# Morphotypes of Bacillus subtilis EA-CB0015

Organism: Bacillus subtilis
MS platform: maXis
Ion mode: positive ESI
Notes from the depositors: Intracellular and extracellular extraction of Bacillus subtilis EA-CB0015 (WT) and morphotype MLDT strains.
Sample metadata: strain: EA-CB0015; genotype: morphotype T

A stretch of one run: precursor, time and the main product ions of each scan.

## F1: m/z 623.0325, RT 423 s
- 125.9935;41
- 204.9734;44
- 269.9366;61
- 287.9481;54
- 289.9438;71
- 290.9266;48
- 291.9359;45
- 292.9229;42
- 329.9579;51
- 331.9527;127
- 351.9610;75
- 352.9426;43
- 353.9518;44
- 391.9749;40
- 393.9695;265
- 395.9662;59
- 413.9762;170
- 415.9713;152
- 455.9867;231
- 457.9857;59
- 475.9922;215
- 477.9876;420
- 478.9885;46
- 540.0051;999
- 541.0091;127
- 558.0159;391
- 559.0161;52
- 623.0328;898

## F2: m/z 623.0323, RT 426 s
- 245.9343;36
- 247.9356;37
- 269.9377;53
- 287.9502;41
- 289.9421;65
- 290.9263;40
- 291.9366;43
- 311.9487;48
- 331.9518;81
- 333.9524;36
- 349.9635;39
- 351.9568;87
- 353.9571;71
- 373.9616;51
- 393.9702;214
- 395.9627;47
- 413.9770;127
- 415.9713;154
- 455.9875;193
- 457.9825;58
- 475.9939;236
- 477.9878;368
- 478.9910;50
- 540.0046;999
- 541.0081;132
- 558.0158;331
- 559.0195;46
- 623.0311;885

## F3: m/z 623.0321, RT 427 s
- 269.9362;44
- 287.9431;45
- 289.9420;69
- 290.9264;38
- 291.9375;64
- 311.9447;38
- 331.9526;143
- 333.9467;56
- 351.9591;97
- 352.9439;40
- 353.9573;45
- 373.9643;67
- 391.9724;38
- 393.9702;225
- 395.9653;47
- 411.9763;45
- 413.9757;194
- 415.9716;148
- 455.9869;241
- 457.9829;58
- 475.9912;240
- 477.9893;384
- 478.9860;46
- 540.0046;999
- 541.0092;126
- 558.0162;323
- 559.0195;44
- 623.0323;773

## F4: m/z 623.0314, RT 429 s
- 125.9936;51
- 248.9809;47
- 269.9348;52
- 287.9489;50
- 289.9421;91
- 290.9239;63
- 291.9399;50
- 311.9463;53
- 329.9554;54
- 331.9544;146
- 333.9481;61
- 351.9579;85
- 353.9545;62
- 373.9625;61
- 391.9753;42
- 393.9694;245
- 395.9629;46
- 413.9742;194
- 415.9716;147
- 455.9850;222
- 457.9856;89
- 475.9936;294
- 477.9888;416
- 478.9865;53
- 540.0051;999
- 541.0068;148
- 558.0172;351
- 623.0318;955

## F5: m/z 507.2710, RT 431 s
- 109.0921;59
- 172.0523;54
- 177.0833;51
- 187.1130;51
- 194.9998;51
- 197.1742;53
- 219.0138;51
- 224.9875;51
- 269.0380;64
- 272.1195;53
- 330.1873;50
- 355.3208;62
- 359.1806;216
- 360.1868;59
- 403.7850;53
- 507.2639;999

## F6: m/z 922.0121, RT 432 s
- 151.1512;35
- 214.0419;36
- 223.0918;36
- 320.9782;38
- 370.3987;34
- 416.2664;96
- 453.7749;33
- 516.2401;34
- 545.1325;41
- 549.3068;126
- 677.9745;50
- 770.3347;35
- 789.9730;35
- 809.5474;40
- 922.0159;999

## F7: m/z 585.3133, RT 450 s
- 107.0903;61
- 135.1195;54
- 173.0204;43
- 181.0432;39
- 184.9891;45
- 198.9756;999
- 207.1706;43
- 216.1940;48
- 216.9844;84
- 223.0972;46
- 256.2665;61
- 258.2663;42
- 284.2735;79
- 302.9903;43
- 342.1401;55
- 357.1555;66
- 369.3358;74
- 414.0110;40
- 493.1588;41
- 493.2671;739
- 494.2658;227
- 558.0201;191
- 559.0143;58
- 585.3108;362

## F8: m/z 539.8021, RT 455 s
- 102.0600;131
- 109.1062;184
- 111.1201;107
- 132.1046;322
- 135.1159;131
- 155.0081;214
- 161.1321;84
- 173.0235;228
- 199.1817;91
- 209.1889;107
- 284.2913;139
- 366.1593;89
- 369.2787;88
- 369.3347;999
- 370.3379;220
- 384.1041;119
- 386.0955;86
- 425.2049;242
- 441.2217;83
- 453.1982;108
- 456.2515;124
- 469.1873;94
- 483.2099;254
- 497.1941;247
- 499.1822;152
- 511.2093;190
- 515.1981;108
- 536.2460;120

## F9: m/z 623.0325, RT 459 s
- 125.9931;34
- 269.9353;48
- 289.9408;97
- 290.9276;53
- 291.9353;40
- 329.9571;40
- 331.9519;116
- 333.9467;34
- 351.9576;81
- 353.9504;69
- 373.9670;37
- 393.9690;231
- 413.9728;113
- 415.9735;138
- 455.9847;212
- 457.9828;70
- 475.9929;195
- 477.9873;364
- 478.9914;38
- 540.0056;999
- 541.0088;141
- 558.0166;345
- 559.0215;48
- 623.0323;887

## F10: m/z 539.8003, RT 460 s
- 98.0777;60
- 121.1110;67
- 132.0834;67
- 133.1060;66
- 135.1186;61
- 137.1379;63
- 155.0079;158
- 193.0837;60
- 209.1826;59
- 235.0951;66
- 256.2561;121
- 281.2937;81
- 282.2764;60
- 284.2937;107
- 306.0913;59
- 307.1189;68
- 312.2940;65
- 355.0750;143
- 357.0647;76
- 369.3340;999
- 370.3388;74
- 479.0287;82
- 479.3234;59
- 497.2771;105
- 498.2896;73
- 537.3018;83
- 537.4922;62
- 539.7961;104

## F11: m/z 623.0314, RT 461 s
- 125.9932;41
- 269.9363;35
- 287.9452;42
- 289.9409;63
- 290.9278;36
- 329.9590;38
- 331.9510;99
- 351.9572;85
- 353.9551;52
- 373.9634;41
- 393.9679;205
- 413.9742;148
- 415.9695;133
- 455.9875;188
- 457.9829;57
- 475.9913;213
- 477.9887;421
- 478.9850;60
- 540.0045;999
- 541.0086;133
- 558.0148;322
- 559.0172;41
- 623.0318;959

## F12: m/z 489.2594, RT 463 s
- 111.0522;47
- 137.0066;37
- 243.0909;42
- 296.2526;42
- 301.1838;52
- 325.1711;37
- 341.1739;102
- 342.1784;81
- 370.3395;43
- 415.1770;39
- 430.2278;41
- 489.2584;999

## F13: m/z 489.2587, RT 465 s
- 191.0683;34
- 281.0710;36
- 285.1068;44
- 341.1737;83
- 342.1743;49
- 487.2996;35
- 489.2576;999

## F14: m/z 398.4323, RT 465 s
- 106.0545;49
- 121.0985;72
- 125.1007;42
- 176.9825;45
- 191.0107;43
- 193.1791;39
- 202.2202;36
- 205.0311;33
- 208.9398;56
- 212.2387;115
- 230.2498;106
- 231.2520;65
- 241.0694;34
- 245.9407;35
- 264.9601;50
- 270.9711;47
- 293.1426;45
- 344.2264;49
- 379.3104;37
- 398.4300;999

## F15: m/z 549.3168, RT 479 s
- 109.1084;40
- 114.0712;39
- 123.0403;56
- 181.0824;62
- 193.0795;40
- 195.0041;41
- 203.0142;38
- 211.1721;44
- 213.0750;38
- 235.1259;63
- 239.2404;50
- 246.9017;42
- 253.1444;39
- 265.1808;39
- 266.9100;37
- 292.9365;46
- 298.3410;49
- 325.1820;47
- 346.2361;44
- 365.2027;37
- 377.1785;42
- 401.2261;70
- 411.9721;42
- 449.2498;44
- 458.4040;49
- 546.3950;44
- 547.3115;36
- 549.3185;999

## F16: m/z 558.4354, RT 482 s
- 256.2627;999
- 257.2648;172
- 558.4365;348

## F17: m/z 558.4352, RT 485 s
- 256.2625;999
- 257.2661;224
- 558.4352;267

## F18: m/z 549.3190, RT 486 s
- 99.0715;28
- 194.0443;27
- 207.2113;26
- 221.1312;23
- 232.9611;22
- 256.2813;28
- 269.1086;23
- 287.1282;22
- 292.9565;25
- 315.1577;52
- 317.1521;27
- 351.1808;23
- 387.3326;25
- 401.2273;158
- 402.2189;22
- 425.2086;29
- 431.2298;23
- 443.7870;23
- 463.2536;23
- 549.3132;999

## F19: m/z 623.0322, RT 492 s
- 245.9356;47
- 269.9354;47
- 287.9487;54
- 289.9422;89
- 290.9261;37
- 291.9376;45
- 309.9495;43
- 329.9577;47
- 331.9519;162
- 351.9576;85
- 352.9445;46
- 353.9538;54
- 373.9592;53
- 393.9692;211
- 395.9632;66
- 411.9818;50
- 413.9740;181
- 415.9710;161
- 455.9866;224
- 457.9803;75
- 475.9922;230
- 477.9890;399
- 478.9844;48
- 540.0048;999
- 541.0063;146
- 558.0159;321
- 559.0210;48
- 623.0315;826

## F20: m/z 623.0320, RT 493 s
- 287.9453;52
- 289.9423;63
- 329.9591;45
- 331.9523;107
- 351.9584;86
- 353.9525;52
- 393.9698;221
- 395.9652;40
- 413.9760;126
- 415.9711;125
- 455.9847;194
- 457.9822;60
- 475.9920;212
- 477.9876;392
- 478.9840;43
- 540.0051;986
- 541.0095;108
- 558.0173;331
- 559.0179;42
- 623.0316;999

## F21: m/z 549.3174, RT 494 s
- 105.0691;16
- 131.0347;15
- 133.1000;13
- 147.1146;16
- 177.1327;17
- 179.1292;16
- 211.0979;19
- 211.1262;16
- 237.1853;13
- 253.1482;14
- 259.1217;12
- 272.1588;12
- 287.1617;13
- 311.2962;26
- 315.1560;53
- 333.1679;13
- 346.1824;19
- 401.2297;131
- 402.2355;47
- 418.2141;16
- 476.0063;13
- 494.0063;28
- 508.3202;14
- 530.4323;12
- 547.4230;13
- 549.3174;999

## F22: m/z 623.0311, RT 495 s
- 269.9342;39
- 287.9498;41
- 289.9432;71
- 290.9273;64
- 291.9384;37
- 309.9508;40
- 311.9450;38
- 329.9563;37
- 331.9522;113
- 349.9661;36
- 351.9568;78
- 352.9438;34
- 373.9664;34
- 393.9684;242
- 411.9782;38
- 413.9748;129
- 415.9711;160
- 416.9586;37
- 455.9855;224
- 457.9820;79
- 475.9919;232
- 477.9879;358
- 478.9828;47
- 540.0054;999
- 541.0067;127
- 558.0170;283
- 559.0209;40
- 623.0314;803

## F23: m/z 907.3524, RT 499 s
- 119.0888;34
- 198.9746;31
- 230.1543;20
- 248.8689;17
- 253.2486;18
- 260.9978;15
- 266.1874;18
- 291.1254;20
- 310.1385;17
- 313.2655;15
- 443.2563;16
- 443.3570;17
- 459.1646;19
- 515.1800;34
- 523.4714;22
- 533.1561;15
- 537.4921;42
- 594.5399;15
- 649.2081;30
- 657.6281;15
- 739.4496;69
- 740.4537;36
- 743.5918;21
- 768.3038;25
- 808.1760;15
- 808.3253;21
- 809.3293;15
- 907.3500;999

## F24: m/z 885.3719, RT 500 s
- 97.1038;70
- 119.0896;308
- 194.9733;82
- 195.0043;999
- 198.9767;72
- 377.0522;85
- 424.1487;67
- 427.2414;59
- 475.2324;54
- 495.1275;107
- 523.4630;182
- 554.1124;55
- 612.1854;75
- 649.2337;78
- 689.2429;160
- 690.2387;64
- 717.4150;53
- 717.4811;62
- 718.4886;55
- 723.4785;59
- 729.2833;125
- 739.4564;105
- 767.2866;147
- 768.2919;85
- 786.6544;54
- 807.3293;129
- 809.2988;56
- 885.3701;175

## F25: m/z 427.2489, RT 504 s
- 179.0002;348
- 182.9942;194
- 194.9926;230
- 196.9784;175
- 197.0091;676
- 198.0123;106
- 198.9920;397
- 199.9898;154
- 200.9870;111
- 213.0067;704
- 214.9849;340
- 217.0015;400
- 217.9997;149
- 228.9997;845
- 230.0009;230
- 231.0149;352
- 232.9951;781
- 233.9921;169
- 247.0108;999
- 247.0662;201
- 248.0126;216
- 248.9984;165
- 265.0698;302
- 279.0901;152
- 281.0661;312
- 297.0606;249
- 299.0767;136
- 427.2499;358

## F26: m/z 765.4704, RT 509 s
- 111.0875;53
- 123.0386;50
- 147.1225;50
- 151.1253;46
- 165.1306;62
- 169.0475;55
- 191.1537;54
- 195.0032;47
- 196.9940;50
- 197.0749;55
- 198.9733;53
- 205.1052;42
- 267.1107;46
- 270.1870;45
- 297.1352;43
- 323.1523;54
- 377.2642;46
- 475.2724;48
- 521.3943;999
- 522.3573;79
- 522.3981;378
- 523.3968;54
- 537.4874;55
- 593.5477;44
- 606.5204;46

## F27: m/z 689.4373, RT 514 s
- 95.0890;77
- 97.1075;42
- 109.1070;59
- 123.1172;38
- 137.1348;45
- 176.9926;41
- 195.0036;761
- 196.0063;41
- 211.2061;46
- 239.2315;35
- 299.2514;31
- 313.2730;36
- 495.4360;77
- 537.4855;999
- 538.4919;122
- 551.4980;96
- 552.5120;41
- 689.4409;52

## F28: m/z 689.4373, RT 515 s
- 95.0907;34
- 111.1221;49
- 123.1201;61
- 137.1367;37
- 151.1515;72
- 195.0034;972
- 196.0024;37
- 207.2104;35
- 211.2079;72
- 221.2262;45
- 223.0743;33
- 299.2566;51
- 495.4332;75
- 496.4407;31
- 537.4863;999
- 538.4895;182
- 551.4956;99
- 552.5001;36
- 689.4287;44

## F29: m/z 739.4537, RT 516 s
- 95.0897;139
- 97.1053;80
- 109.1033;54
- 111.1211;66
- 123.1203;137
- 135.0855;59
- 198.9376;55
- 198.9751;999
- 205.0857;68
- 216.9836;240
- 225.1931;53
- 239.2336;119
- 267.2602;78
- 273.1758;81
- 285.2417;120
- 301.2179;156
- 313.2737;147
- 327.2672;73
- 341.3053;62
- 423.1921;60
- 461.2301;157
- 483.2161;69
- 523.4637;363
- 524.4884;79
- 565.4744;93
- 565.5172;274
- 566.5125;273
- 739.4533;834

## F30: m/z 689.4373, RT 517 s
- 95.0886;51
- 109.1040;72
- 121.0991;40
- 125.1364;40
- 151.1486;47
- 156.0461;39
- 195.0038;882
- 282.2802;37
- 313.2661;32
- 495.4420;83
- 496.4372;75
- 497.4357;31
- 537.4854;999
- 538.4868;128
- 551.5038;73

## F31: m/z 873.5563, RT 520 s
- 97.0368;24
- 123.0441;23
- 127.0851;38
- 137.0230;30
- 151.1514;23
- 163.0418;24
- 211.0881;28
- 225.2346;25
- 251.1177;39
- 281.0349;26
- 284.8089;25
- 299.2465;30
- 347.0972;30
- 365.1074;34
- 405.1332;24
- 465.2579;27
- 503.3982;25
- 510.4674;37
- 525.4836;25
- 617.3264;34
- 631.3297;74
- 645.3318;37
- 707.1661;51
- 708.1725;26
- 739.4615;25
- 740.4485;29
- 858.5669;24
- 873.5581;999

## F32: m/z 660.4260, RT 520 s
- 105.0736;54
- 111.0871;34
- 133.1033;999
- 134.1083;70
- 147.0826;212
- 148.0863;30
- 149.0973;206
- 150.1056;31
- 153.0894;56
- 171.1043;52
- 175.1094;31
- 187.1110;61
- 191.1062;36
- 319.1925;95

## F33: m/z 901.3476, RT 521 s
- 99.0287;698
- 100.0352;114
- 109.1054;100
- 119.0891;999
- 215.0444;159
- 275.0787;201
- 276.0890;126
- 315.1101;239
- 391.1129;258
- 392.1118;92
- 393.0264;193
- 393.1602;918
- 394.1635;276
- 431.1430;245
- 491.1807;204
- 492.1917;95
- 509.1880;309
- 510.1987;157
- 511.1047;136
- 523.4772;181
- 524.4786;149
- 665.1999;175
- 705.2073;165
- 706.2163;96
- 783.2663;375
- 784.2608;173
- 824.2897;99
- 901.3546;810

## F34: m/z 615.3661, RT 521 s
- 105.0402;39
- 109.1047;64
- 132.0477;33
- 133.1026;999
- 134.0916;48
- 134.1079;201
- 135.0835;46
- 137.1058;43
- 145.0868;43
- 145.1031;37
- 147.0838;313
- 149.0986;158
- 173.1103;40
- 178.9038;31
- 181.0850;31
- 183.1237;37
- 213.1215;38
- 225.0440;33
- 227.0359;41
- 253.1034;31
- 255.1881;36
- 301.1730;33
- 339.1368;37
- 355.0595;37
- 375.3327;31
- 411.2686;31
- 459.3564;38
- 559.0234;33

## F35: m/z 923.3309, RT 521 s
- 109.1051;139
- 149.1297;134
- 169.0204;178
- 194.9981;178
- 198.9688;156
- 206.1654;146
- 213.0802;156
- 253.1056;158
- 262.8248;166
- 277.1012;190
- 299.2689;144
- 305.1778;166
- 307.1469;134
- 319.1008;166
- 433.1511;127
- 523.4677;298
- 524.4984;216
- 531.1673;372
- 532.1797;312
- 533.1678;221
- 537.4801;130
- 552.4734;130
- 751.3050;149
- 776.3865;144
- 789.9852;156
- 874.6387;173
- 905.3013;137
- 923.3406;999

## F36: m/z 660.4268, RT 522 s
- 97.1063;58
- 109.1002;113
- 119.0552;57
- 133.1038;999
- 134.1070;101
- 137.1055;79
- 147.0823;210
- 148.0841;86
- 149.0977;104
- 153.0872;75
- 158.0550;64
- 165.1224;49
- 170.1185;54
- 179.0358;56
- 179.1003;52
- 191.1098;56
- 195.0999;52
- 226.1761;60
- 303.0905;55
- 319.1894;155
- 320.2020;92
- 374.1570;53
- 391.2754;50
- 419.3014;65
- 495.2618;149
- 523.4714;68
- 537.4962;50
- 559.4775;54

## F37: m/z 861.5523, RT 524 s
- 149.0600;87
- 159.0803;31
- 163.1115;130
- 205.1220;48
- 219.1732;54
- 267.1223;74
- 268.1310;31
- 323.1811;36
- 365.2072;31
- 415.1729;999
- 416.1768;222
- 417.1831;43
- 471.2362;896
- 472.2427;213
- 473.2452;66
- 527.2991;732
- 528.3038;230
- 563.2239;153
- 564.2285;65
- 581.2357;154
- 582.2219;37
- 583.3653;49
- 619.2914;145
- 620.2973;59
- 675.3549;68
- 731.4167;68
- 732.4277;32

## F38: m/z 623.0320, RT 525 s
- 269.9358;44
- 287.9473;38
- 289.9397;60
- 290.9267;39
- 292.9243;41
- 309.9489;39
- 329.9549;39
- 331.9534;134
- 349.9615;39
- 351.9581;96
- 352.9417;39
- 353.9545;65
- 373.9662;40
- 393.9686;209
- 395.9666;48
- 413.9754;160
- 415.9689;122
- 455.9880;234
- 457.9814;77
- 475.9926;244
- 477.9882;336
- 478.9828;46
- 540.0060;999
- 541.0073;132
- 558.0153;305
- 559.0189;55
- 602.0245;42
- 623.0319;786

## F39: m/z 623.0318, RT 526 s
- 125.9951;40
- 204.9756;37
- 287.9459;62
- 289.9406;89
- 290.9261;48
- 291.9392;51
- 311.9455;39
- 329.9566;52
- 331.9520;162
- 333.9488;41
- 349.9664;38
- 351.9616;107
- 353.9544;64
- 373.9627;44
- 393.9699;243
- 395.9686;49
- 413.9744;164
- 415.9699;187
- 416.9591;45
- 455.9873;199
- 457.9800;65
- 475.9925;273
- 477.9873;482
- 478.9873;53
- 540.0049;999
- 541.0106;137
- 558.0165;361
- 623.0319;961

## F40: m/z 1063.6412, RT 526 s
- 127.0388;19
- 145.0507;56
- 162.0790;21
- 212.9562;26
- 270.0699;19
- 286.8464;19
- 299.2548;101
- 300.2593;28
- 313.2704;93
- 314.2770;42
- 315.2809;25
- 364.9283;19
- 442.0245;19
- 537.4908;56
- 538.4752;25
- 538.4986;31
- 674.4326;19
- 707.4280;24
- 717.4609;19
- 739.4335;27
- 751.9984;21
- 807.3977;78
- 808.4030;41
- 821.3240;21
- 821.4183;56
- 822.4113;31
- 1058.6658;26
- 1063.6429;999

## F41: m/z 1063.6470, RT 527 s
- 141.0859;48
- 145.0517;69
- 155.0090;60
- 162.1065;52
- 171.1441;53
- 176.9885;71
- 183.0122;57
- 193.0955;56
- 223.0864;46
- 284.8143;56
- 291.1150;47
- 299.2582;198
- 313.2269;48
- 313.2689;47
- 314.2708;101
- 327.2961;61
- 328.2941;66
- 360.9935;51
- 437.2134;55
- 537.4904;125
- 563.6196;47
- 592.1892;50
- 641.2412;63
- 739.4471;68
- 807.4012;108
- 808.4159;56
- 821.4106;70
- 1063.6417;999

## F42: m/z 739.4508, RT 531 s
- 96.0929;60
- 111.1189;83
- 123.1178;93
- 124.0924;63
- 176.1038;55
- 176.9937;69
- 195.1017;52
- 198.9756;999
- 211.2022;114
- 216.9842;160
- 237.1108;71
- 247.0642;68
- 252.1313;54
- 267.2727;57
- 285.2421;213
- 287.1962;71
- 299.0558;58
- 301.2175;59
- 313.2838;52
- 345.1401;53
- 416.0525;52
- 483.2092;72
- 523.4716;384
- 524.4741;174
- 550.4744;59
- 565.5159;342
- 566.5168;87
- 739.4583;490

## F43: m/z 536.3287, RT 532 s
- 147.1160;33
- 253.0421;865
- 254.0462;146
- 271.0523;68
- 282.2785;120
- 309.1023;999
- 310.1055;133
- 311.1081;53
- 327.1134;93
- 365.1659;937
- 366.1696;266
- 383.1745;65
- 421.2301;135
- 422.2306;42

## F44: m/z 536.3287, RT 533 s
- 147.1181;56
- 177.0093;33
- 253.0411;862
- 254.0468;100
- 271.0501;64
- 282.2773;171
- 309.1026;999
- 310.1062;164
- 327.1159;105
- 365.1660;713
- 366.1681;230
- 383.1785;32
- 421.2318;84

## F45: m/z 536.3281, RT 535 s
- 123.1202;39
- 124.1262;55
- 147.1204;111
- 163.0762;39
- 163.1192;46
- 201.0690;41
- 213.1655;58
- 240.0863;39
- 252.9875;39
- 253.0434;999
- 254.0456;231
- 271.0471;75
- 281.2947;51
- 282.2481;77
- 282.2783;500
- 299.2524;76
- 300.2604;39
- 309.1060;902
- 310.1022;235
- 313.2907;47
- 327.1247;55
- 328.1265;42
- 336.7924;118
- 365.1689;766
- 366.1699;127
- 381.8138;42
- 383.1870;69
- 421.2338;241

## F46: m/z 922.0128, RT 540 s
- 137.1382;73
- 149.1303;59
- 152.1157;79
- 191.0675;68
- 191.0979;74
- 265.1779;61
- 268.1259;64
- 285.2415;278
- 286.2444;64
- 288.1078;61
- 290.0117;62
- 295.1502;85
- 299.2517;214
- 313.1837;62
- 313.2730;330
- 314.2753;122
- 328.8206;76
- 341.3217;58
- 352.2323;66
- 362.9476;61
- 369.1777;74
- 393.3397;59
- 437.1591;64
- 455.2290;59
- 516.1976;70
- 523.4748;362
- 615.4459;59
- 922.0117;999

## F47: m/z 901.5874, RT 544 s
- 285.2431;5
- 299.2567;19
- 300.2595;20
- 313.2689;17
- 314.2765;17
- 347.0952;7
- 537.4827;11
- 538.4941;17
- 539.4910;10
- 631.3294;10
- 645.3458;86
- 646.3450;26
- 647.3497;8
- 659.3611;35
- 660.3635;12
- 901.5889;999

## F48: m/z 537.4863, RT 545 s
- 95.0909;417
- 97.1035;94
- 109.1047;509
- 111.1193;80
- 123.1197;134
- 137.1348;141
- 141.1291;65
- 149.0467;61
- 151.1427;85
- 207.2035;66
- 221.2254;94
- 225.2207;144
- 253.0424;360
- 254.0479;111
- 281.2985;91
- 282.2780;684
- 283.2787;138
- 284.2873;75
- 299.3021;81
- 307.1140;77
- 309.1060;268
- 310.1019;137
- 363.1810;115
- 365.1693;294
- 366.1638;134
- 406.2007;71
- 421.2326;79
- 537.4852;999

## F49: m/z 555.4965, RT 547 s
- 95.0873;129
- 109.1033;101
- 137.1334;96
- 229.2108;40
- 239.2370;34
- 243.2285;60
- 257.2434;60
- 258.2498;43
- 285.2462;178
- 286.2406;45
- 297.2589;32
- 297.3025;32
- 299.2559;999
- 300.2643;144
- 313.2692;808
- 314.2790;131
- 315.2802;38
- 327.2864;128
- 537.4791;124
- 538.4906;91
- 539.4823;34

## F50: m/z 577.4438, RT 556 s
- 109.1039;109
- 123.1157;59
- 131.0875;60
- 149.0953;60
- 161.1297;72
- 165.0509;59
- 165.1007;66
- 173.1013;74
- 177.9929;64
- 178.9034;78
- 197.0782;78
- 217.1579;60
- 243.0235;62
- 261.1451;108
- 263.1668;82
- 265.1735;111
- 269.1407;58
- 295.1152;60
- 308.3003;69
- 313.2704;108
- 314.2738;56
- 319.1480;55
- 335.0436;62
- 335.2211;59
- 574.3901;71
- 575.3240;60
- 575.4070;70
- 577.4404;999

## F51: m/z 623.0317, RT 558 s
- 204.9741;53
- 245.9366;40
- 269.9368;55
- 287.9462;40
- 289.9406;77
- 329.9554;40
- 331.9520;117
- 333.9491;41
- 351.9586;92
- 353.9541;53
- 373.9663;38
- 393.9678;177
- 395.9705;38
- 413.9744;127
- 415.9728;114
- 416.9603;37
- 455.9838;216
- 457.9792;65
- 475.9911;217
- 477.9863;338
- 478.9891;72
- 494.0081;47
- 496.0028;40
- 540.0040;999
- 541.0068;105
- 558.0157;304
- 559.0342;44
- 623.0331;880
